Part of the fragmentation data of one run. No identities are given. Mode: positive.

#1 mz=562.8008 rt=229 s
mass,abundance
70.0658,10
72.0812,2
86.0962,2
127.0518,4
137.0596,5
151.0393,17
155.0462,5
169.1348,4
172.0728,8
179.0714,4
183.1119,2
183.1490,7
186.1232,4
199.0711,2
211.1442,2
214.1188,8
215.1389,100
216.1429,12
217.0820,3
241.0948,4
259.1037,5
316.1499,4
343.1269,3
353.1097,3
370.1375,3
371.1197,3
388.1440,2
424.1803,2

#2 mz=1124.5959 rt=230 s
mass,abundance
214.1203,5
215.1400,65
216.1413,10
370.1289,7
425.2749,50
426.2763,11
487.2146,11
584.2301,12
601.2597,14
638.3923,6
655.3037,7
665.2940,5
666.2775,13
672.3309,9
673.3314,5
682.3143,11
683.3000,56
684.3021,19
685.3092,5
700.3268,100
701.3308,31
702.3331,10
797.3844,5
893.4382,6
910.4630,41
911.4625,14
912.4655,7
1124.5981,91

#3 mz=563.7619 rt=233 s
mass,abundance
101.0698,4
110.0705,9
120.0789,12
136.0757,15
137.0599,25
138.0629,4
151.0391,100
152.0410,12
174.0919,4
179.0685,29
180.0709,4
192.1035,5
193.1000,4
207.1242,5
215.1375,6
235.1178,25
237.1223,45
238.1247,6
257.1379,5
263.1369,4
265.1146,5
285.1390,7
338.1987,5
382.1495,4
383.1954,5
400.1624,5
497.2150,7
498.2159,4

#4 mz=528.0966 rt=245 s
mass,abundance
230.0874,4
248.0939,3
255.0654,15
256.0677,3
274.0395,20
277.0472,100
278.0508,12
283.0433,16
293.0165,3
295.0573,3
311.0233,4
329.0336,5

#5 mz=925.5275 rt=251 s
mass,abundance
129.1013,3
159.0924,10
172.0726,4
245.0930,3
257.1576,3
284.1494,3
307.0568,21
327.2040,3
367.2108,3
372.2093,4
455.2673,4
528.2661,4
622.0295,3
626.3566,3
641.3865,3
701.2408,3
744.2587,3
811.4846,3
812.4526,3
897.5190,4
898.5034,3
907.4946,3
909.5084,3
922.0118,100
923.0081,36
923.7262,3
925.5267,77

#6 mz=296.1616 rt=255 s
mass,abundance
79.0552,6
96.0820,8
110.0594,31
120.0820,6
122.0615,8
124.0756,100
125.0832,31
136.0778,25
137.0779,6
164.0709,27
180.1044,12
181.1016,7
210.1190,13
211.1229,31
212.1263,12
213.1342,8
224.1297,6
225.1361,23
239.1542,10
257.1324,7
266.1383,7
269.1263,13
270.1339,17
271.1428,13
283.1439,20
285.1609,60
286.1622,11

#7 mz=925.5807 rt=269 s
mass,abundance
227.1042,12
242.1519,12
270.1810,16
284.1997,7
327.2393,17
341.2186,34
355.2344,42
356.2369,10
358.1974,62
359.2017,13
383.2641,14
409.2821,6
423.2965,6
426.3069,18
427.3084,7
454.3019,100
455.3045,21
468.3185,9
471.2808,26
522.3633,9
539.3892,19
540.3956,7
567.3861,81
568.3904,25
569.3932,9
922.0132,48
923.0211,17
925.5779,22

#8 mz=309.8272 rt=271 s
mass,abundance
130.0631,4
145.0305,4
153.0168,6
156.9946,2
215.0694,6
243.0641,10
244.0722,3
253.0485,2
271.0603,100
272.0638,18
273.0716,3

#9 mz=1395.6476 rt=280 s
mass,abundance
103.0388,5
109.0303,5
127.0395,11
131.0378,2
141.0190,3
145.0495,4
159.0292,2
163.0618,6
164.0630,2
169.0501,27
187.0593,12
203.1779,2
211.0595,4
229.0706,55
230.0737,6
231.0680,3
289.0916,100
290.0963,11
325.1161,2
399.3289,3
421.3475,10
439.3557,14
440.3610,9
457.3669,15
458.3606,2
597.3760,2
615.3831,4

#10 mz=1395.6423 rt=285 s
mass,abundance
97.0285,4
109.0284,32
127.0380,6
141.0181,7
145.0493,9
159.0288,4
163.0607,20
169.0495,100
170.0535,5
187.0594,4
203.1801,4
229.0707,45
241.0718,3
289.0926,43
290.0935,5
321.0832,4
331.1012,4
381.3151,3
403.1250,5
421.1355,7
421.3481,24
422.3509,12
439.3583,38
440.3595,11
457.3680,29
458.3719,8
597.3697,5
615.3898,8

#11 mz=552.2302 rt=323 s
mass,abundance
107.0858,3
136.9217,4
147.1140,3
201.1647,2
319.1570,3
357.2810,6
358.2801,3
395.2275,59
396.2290,19
413.2379,87
414.2400,24
415.2443,3
431.2469,31
432.2484,7
449.2557,8
450.2624,3
493.1933,67
494.1949,22
495.1990,6
511.2037,100
512.2079,30
513.2028,13
529.2147,87
530.2161,20
531.2132,7
547.2254,21
548.2295,6
550.6269,3

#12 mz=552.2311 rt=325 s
mass,abundance
133.1004,7
147.1180,6
166.0859,11
189.1644,7
215.1827,5
275.1971,6
335.2396,6
395.2278,66
396.2293,21
397.2385,6
413.2362,94
414.2406,29
415.2410,9
429.2319,6
431.2474,44
432.2501,7
449.2600,11
493.1935,86
494.1941,19
511.2031,100
512.2064,28
513.2039,9
529.2151,91
530.2215,25
531.2178,7
547.2225,21
548.2209,6
550.6249,12

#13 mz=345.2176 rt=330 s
mass,abundance
105.0323,6
146.0593,41
147.0556,23
160.0663,5
161.0722,8
162.0522,7
168.0786,4
170.0592,10
172.0423,4
184.0762,20
187.0875,8
199.0901,7
201.0667,7
201.0983,5
202.0841,7
206.0727,12
207.0774,7
216.0667,11
219.0752,16
220.0777,5
258.1855,5
284.2047,32
285.1972,100
286.2000,19
300.2077,5
328.1875,5
345.2184,36

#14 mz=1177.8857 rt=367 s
mass,abundance
339.2685,6
357.2794,100
358.2825,27
359.2859,4
375.2896,18
376.2929,5
393.3004,2
767.5822,3
785.5923,14
786.5960,8
787.5986,2

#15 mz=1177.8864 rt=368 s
mass,abundance
339.2680,6
357.2795,100
358.2827,26
359.2856,4
373.2748,2
375.2896,14
376.2935,4
785.5922,8
786.5952,4

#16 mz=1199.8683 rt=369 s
mass,abundance
413.2665,74
414.2697,22
415.2822,100
416.2857,28
417.2911,4
433.2943,12
434.2967,4
807.5750,13
808.5771,6

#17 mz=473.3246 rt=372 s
mass,abundance
471.3056,9
473.3218,100

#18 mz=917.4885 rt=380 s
mass,abundance
789.9966,11
917.4827,100

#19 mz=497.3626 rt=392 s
mass,abundance
81.0706,4
95.0872,3
109.1018,4
119.0858,6
121.1013,6
133.1017,6
147.1180,4
149.1324,5
151.1107,4
159.1165,5
161.1343,5
174.1307,4
175.1494,6
177.1643,5
189.1647,6
202.1686,3
205.1935,4
207.1735,3
227.1764,4
421.3511,7
439.3553,5
457.3619,6
497.3591,100

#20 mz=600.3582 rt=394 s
mass,abundance
498.3653,4
559.3307,31
560.3377,10
561.3340,5
577.3401,100
578.3501,43
579.3571,7
595.3496,28
596.3583,14
597.3588,3
598.3613,5

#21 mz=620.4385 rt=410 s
mass,abundance
125.9910,3
133.0869,4
186.9625,5
277.2145,3
289.9426,6
290.9250,4
291.9419,5
331.9548,11
333.9496,4
351.9588,9
353.9519,3
373.9618,4
391.9764,4
393.9705,18
395.9655,4
411.9812,3
413.9770,13
414.9664,4
415.9728,15
455.9862,16
457.9849,6
475.9963,14
477.9891,32
478.9780,3
540.0064,100
541.0064,11
558.0164,29
559.0209,3

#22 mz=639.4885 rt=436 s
mass,abundance
321.2101,22
322.2150,4
339.2201,81
340.2249,21
341.2228,2
357.2314,100
358.2339,21
359.2350,3
375.2423,42
376.2465,9
639.4869,32

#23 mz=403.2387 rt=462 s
mass,abundance
115.9668,5
174.0918,11
175.0974,5
188.1047,17
189.1107,5
198.0911,8
202.1239,8
213.1148,7
214.1191,5
216.1413,5
228.1366,8
311.2937,100
312.2982,30
313.2970,5
345.1588,6
346.1647,7
373.1922,16
388.2182,7
400.3707,8
401.3931,4
403.2366,7

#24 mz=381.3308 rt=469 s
mass,abundance
111.0376,19
127.0324,11
129.0490,14
131.0285,7
145.0429,17
347.2874,5
363.3179,12
365.3062,9
366.2968,10
381.3304,100

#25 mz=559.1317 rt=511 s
mass,abundance
120.0975,1
184.8867,2
207.0248,1
223.0624,4
224.0664,6
225.0623,8
226.0428,4
227.0397,5
268.9960,2
281.0523,2
282.0559,2
285.0089,3
286.0089,2
287.0067,3
288.0083,1
299.0675,2
300.0601,4
301.0592,9
302.0614,2
312.2975,1
355.0692,2
356.0685,3
357.0659,8
358.0686,4
359.0618,1
373.1039,2
375.0927,1
559.1302,100

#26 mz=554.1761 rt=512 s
mass,abundance
73.0465,9
199.1319,9
207.0330,9
223.0634,50
224.0650,14
225.0453,23
266.9970,17
267.9978,6
281.0512,17
282.0539,8
285.0102,29
286.0071,6
287.0057,5
298.3476,6
299.0614,44
300.0614,7
301.0615,7
311.2965,18
341.0190,5
355.0698,59
356.0719,18
357.0656,12
359.0249,6
371.1026,10
372.1048,6
550.6291,24
551.6300,100
552.6373,17

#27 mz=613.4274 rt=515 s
mass,abundance
283.2633,33
284.2678,18
610.5688,6
613.4289,100

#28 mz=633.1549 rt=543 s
mass,abundance
209.0296,2
223.0660,5
224.0633,4
225.0451,2
227.0378,2
268.9939,1
283.2654,2
285.0118,1
286.0147,1
287.0062,2
297.0851,1
299.0601,3
300.0642,2
301.0583,3
309.2756,1
311.2922,3
329.2451,1
341.0144,1
355.0668,6
356.0737,5
357.0688,6
358.0641,4
359.0647,1
361.0293,2
373.1014,3
374.1026,2
431.0811,1
633.1500,100

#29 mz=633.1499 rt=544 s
mass,abundance
73.0476,2
149.0452,2
223.0634,6
224.0667,3
225.0492,2
267.0010,2
268.9966,2
281.0494,2
282.0525,2
283.0503,3
283.2630,1
285.0092,4
287.0092,3
297.0798,2
299.0629,2
300.0649,3
301.0577,4
311.2917,1
343.0177,2
355.0701,5
356.0704,6
357.0702,11
358.0668,3
361.0254,2
372.1010,2
373.0986,3
431.0903,2
633.1506,100

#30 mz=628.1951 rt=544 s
mass,abundance
73.0481,7
149.0441,5
167.0560,4
207.0315,6
223.0636,52
224.0643,9
225.0439,19
226.0456,6
267.0009,13
281.0507,24
282.0539,6
285.0089,35
286.0084,12
297.0811,8
299.0630,29
300.0607,9
301.0638,8
341.0221,11
355.0702,100
356.0703,26
357.0688,27
359.0270,17
360.0280,9
361.0271,4
371.1006,18
372.1013,7
429.0913,8
430.0857,5

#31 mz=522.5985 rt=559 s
mass,abundance
298.3452,4
522.5977,100

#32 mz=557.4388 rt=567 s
mass,abundance
111.0469,4
280.2667,6
282.2780,6
283.2766,4
284.8167,5
557.4401,100

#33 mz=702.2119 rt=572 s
mass,abundance
73.0465,6
149.0437,9
167.0528,5
223.0642,43
224.0638,9
225.0439,19
266.9999,12
281.0518,16
285.0104,32
286.0077,6
299.0610,29
300.0628,6
301.0601,6
341.0162,20
342.0183,8
343.0169,6
355.0706,100
356.0726,41
357.0699,26
358.0722,7
359.0289,35
360.0295,13
361.0246,6
371.0996,42
372.1043,8
429.0868,23
430.0867,9
431.0858,9

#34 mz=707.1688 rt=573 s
mass,abundance
73.0471,1
149.0423,2
223.0650,3
224.0648,2
225.0568,3
266.9981,2
268.9983,2
281.0521,2
282.0524,1
283.0484,1
285.0080,2
286.0151,1
287.0114,1
299.0619,4
300.0593,1
301.0587,3
343.0154,2
355.0683,6
356.0701,5
357.0707,7
358.0677,2
359.0245,2
360.0263,1
361.0264,2
371.1024,1
373.0981,1
431.0879,2
707.1682,100

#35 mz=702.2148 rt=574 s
mass,abundance
73.0466,7
149.0453,7
167.0560,7
223.0639,35
224.0665,8
225.0435,9
266.9991,11
281.0513,20
285.0096,26
286.0112,10
297.0784,7
299.0621,36
300.0608,9
301.0600,8
341.0172,20
343.0133,5
355.0695,100
356.0707,29
357.0674,18
359.0294,41
360.0316,17
371.1014,22
372.1074,7
373.0916,8
429.0859,14
430.0874,12
431.0878,8
445.1180,7

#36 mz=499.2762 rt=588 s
mass,abundance
184.8865,6
497.2843,6
497.3605,5
499.2746,100

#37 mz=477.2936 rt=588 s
mass,abundance
91.0544,6
147.1162,12
184.8879,9
251.0434,8
253.0423,100
254.0442,11
271.0523,9
293.0804,5
307.1018,6
309.1038,64
310.1061,12
311.1148,7
328.1165,5
363.1834,7
365.1671,27
366.1743,10
383.1724,4
461.2583,7
474.3471,4

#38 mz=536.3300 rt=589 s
mass,abundance
253.0434,44
254.0469,6
281.2932,16
282.2798,100
283.2823,25
299.3011,18
309.1058,53
310.1078,16
318.7896,5
327.1184,6
336.7995,7
363.7935,6
365.1677,75
366.1717,18
383.1717,5
408.7868,6
421.2245,12
453.7823,15
497.2788,5
499.2723,34
500.2811,7

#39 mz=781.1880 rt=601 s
mass,abundance
167.0563,2
223.0656,6
224.0627,3
225.0589,4
281.0522,2
283.0475,3
285.0096,4
299.0634,6
300.0623,3
301.0628,4
341.0137,2
342.0186,2
343.0137,3
355.0698,12
356.0695,10
357.0686,12
358.0720,3
359.0280,6
360.0283,2
361.0253,4
371.0995,3
372.1023,3
373.1009,3
374.1029,2
429.0891,2
430.0908,2
431.0883,5
781.1873,100

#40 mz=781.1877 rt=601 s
mass,abundance
207.0313,2
223.0644,7
224.0626,3
225.0577,3
267.0025,4
281.0510,5
282.0533,3
285.0113,7
286.0085,3
287.0114,4
299.0630,8
300.0607,5
301.0604,5
341.0140,4
343.0165,3
355.0694,15
356.0732,13
357.0680,16
358.0665,6
359.0277,5
360.0337,6
361.0298,6
371.0986,5
372.1002,3
373.0957,4
430.0924,2
431.0865,4
781.1899,100

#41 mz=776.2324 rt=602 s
mass,abundance
73.0478,6
149.0443,9
167.0554,5
223.0632,27
225.0448,12
266.9994,6
281.0530,14
282.0525,6
285.0085,19
286.0086,6
297.0823,8
299.0623,29
300.0642,9
341.0178,16
342.0209,5
343.0197,6
355.0695,100
356.0694,27
357.0698,23
359.0302,26
360.0296,9
361.0286,6
371.1005,29
372.1008,13
373.0930,10
429.0891,17
430.0909,9
445.1181,7

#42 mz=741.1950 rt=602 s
mass,abundance
147.0671,8
149.0460,54
150.0450,19
167.0575,10
221.0861,22
225.0442,18
239.0939,31
240.0969,9
266.9993,8
281.0509,57
282.0519,8
283.0440,12
285.0093,15
299.0615,100
300.0628,24
301.0609,14
326.9665,11
341.0179,32
344.9801,15
355.0723,21
356.0733,9
357.0623,8
359.0284,25
360.0280,13
361.0273,18
415.0365,31
417.0307,10
429.0902,18

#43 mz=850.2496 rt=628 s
mass,abundance
73.0474,6
149.0442,5
223.0639,21
224.0643,5
225.0455,5
239.0942,5
266.9983,6
281.0515,14
285.0091,12
297.0836,7
299.0627,25
300.0640,9
301.0598,6
341.0175,17
342.0206,5
355.0702,100
356.0699,31
357.0703,19
359.0280,26
360.0308,8
361.0282,5
371.1000,38
372.1012,15
373.0951,9
415.0369,6
429.0885,29
430.0887,9
445.1211,15

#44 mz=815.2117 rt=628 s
mass,abundance
73.0478,11
147.0649,17
149.0463,17
167.0548,14
221.0847,31
225.0440,14
239.0938,34
240.0973,9
266.9978,11
281.0535,25
282.0517,10
285.0089,17
299.0612,46
300.0594,10
301.0593,10
341.0186,16
344.9723,7
355.0695,100
356.0694,35
357.0693,22
358.0640,8
359.0298,29
360.0266,7
361.0294,8
400.9880,11
415.0368,15
416.0331,8
417.0301,6

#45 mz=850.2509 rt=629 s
mass,abundance
73.0471,7
149.0456,6
167.0554,6
223.0625,22
225.0468,6
266.9987,10
281.0506,16
282.0542,5
285.0114,15
286.0099,5
297.0851,6
299.0622,33
300.0651,9
341.0179,16
342.0197,5
355.0709,100
356.0693,32
357.0685,20
359.0281,35
360.0317,11
361.0267,5
371.1007,35
372.1042,14
373.0851,8
415.0384,6
429.0874,19
430.0889,7
445.1196,11

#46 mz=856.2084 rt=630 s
mass,abundance
190.9033,16
223.0651,12
224.0689,8
269.0022,13
282.0561,9
285.0111,12
286.0116,8
300.0627,9
301.0600,21
341.0138,9
342.0183,11
345.0149,8
353.2708,12
355.0702,38
356.0729,20
357.0718,37
358.0682,15
359.0293,8
361.0293,8
371.1028,11
372.1055,13
373.1003,13
374.1052,7
429.0916,10
431.0868,17
856.2072,100

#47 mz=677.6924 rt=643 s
mass,abundance
138.1270,7
166.1228,44
184.1340,23
242.2852,33
243.2906,5
270.3144,31
271.3174,17
407.3970,15
408.3852,19
409.3797,7
435.4303,14
436.4169,19
659.6873,4
677.6895,100

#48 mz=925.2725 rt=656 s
mass,abundance
149.0456,5
223.0638,15
225.0454,5
239.0964,6
266.9968,5
281.0512,11
285.0088,11
297.0831,7
299.0626,25
300.0622,8
341.0181,13
342.0207,6
355.0697,100
356.0717,29
357.0678,21
358.0675,5
359.0287,25
360.0289,6
361.0271,5
371.1010,51
372.1026,20
373.0956,11
429.0887,32
430.0893,16
431.0871,6
445.1185,14
446.1209,7
922.0076,15

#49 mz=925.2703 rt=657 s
mass,abundance
149.0453,5
223.0647,16
225.0458,6
281.0498,15
285.0096,14
297.0838,10
299.0628,26
300.0624,8
301.0593,8
341.0181,17
355.0705,100
356.0706,31
357.0684,29
359.0288,33
360.0270,10
361.0327,5
371.1006,51
372.1018,12
373.0985,9
415.0398,6
429.0886,37
430.0883,15
431.0878,10
445.1202,16
446.1157,7
503.1091,5
922.0107,16
923.0119,6

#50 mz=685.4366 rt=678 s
mass,abundance
683.4279,1
685.4359,100

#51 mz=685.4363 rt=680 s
mass,abundance
685.4361,100

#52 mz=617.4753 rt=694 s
mass,abundance
455.9876,3
477.9887,3
540.0050,11
559.4410,2
559.5181,100
560.5194,37
561.5242,10
615.5816,6
617.4702,3

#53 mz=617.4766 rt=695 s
mass,abundance
477.9871,4
540.0048,7
559.5179,100
560.5211,37
561.5254,6
615.5745,6

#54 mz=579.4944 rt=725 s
mass,abundance
80.9491,8
90.9781,7
206.8922,9
216.9244,11
256.8190,6
299.1220,5
579.4974,100

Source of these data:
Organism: Acinonyx jubatus
Acquired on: maXis
This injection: material: feces; health: healthy
Data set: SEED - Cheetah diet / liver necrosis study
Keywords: cheetah, liver, diet, food, fecal
MassIVE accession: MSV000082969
